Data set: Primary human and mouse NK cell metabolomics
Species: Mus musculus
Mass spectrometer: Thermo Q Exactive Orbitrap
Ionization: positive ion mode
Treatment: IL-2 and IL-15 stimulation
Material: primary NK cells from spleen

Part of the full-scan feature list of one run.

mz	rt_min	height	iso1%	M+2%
240.123	5.60	3.1e3	-	-
177.087	5.60	3.0e3	-	-
183.113	5.60	3.0e3	-	-
272.258	5.60	2.5e3	-	-
197.165	5.60	2.4e3	-	-
538.162	5.63	3.2e3	-	-
285.217	5.63	3.2e3	-	-
157.122	5.63	2.9e3	-	-
85.077	5.63	2.6e3	-	-
125.107	5.67	9.5e3	-	-
166.065	5.67	4.0e3	-	-
94.066	5.67	3.4e3	-	-
252.048	5.71	5.7e3	-	-
243.134	5.71	4.4e3	-	-
214.107	5.71	4.3e3	-	-
258.206	5.71	3.6e3	-	-
205.097	5.75	1.4e4	-	-
188.071	5.75	7.5e3	-	-
251.054	5.75	6.6e3	-	-
275.091	5.75	4.6e3	-	-
209.154	5.75	4.1e3	-	-
300.180	5.75	4.0e3	-	-
131.118	5.75	3.8e3	-	-
271.154	5.75	3.6e3	-	-
167.118	5.75	2.5e3	-	-
155.154	5.79	5.1e3	-	-
152.047	5.79	4.6e3	-	-
115.095	5.79	4.4e3	-	-
89.060	5.79	3.6e3	-	-
332.206	5.79	3.5e3	-	-
302.196	5.79	3.2e3	-	-
315.180	5.79	3.0e3	-	-
103.123	5.79	2.7e3	-	-
276.180	5.83	5.3e3	-	-
182.190	5.83	4.7e3	-	-
138.055	5.83	4.2e3	-	-
178.986	5.83	3.6e3	-	-
165.051	5.86	1.1e4	-	-
219.097	5.86	9.0e3	-	-
122.072	5.86	3.7e3	-	-
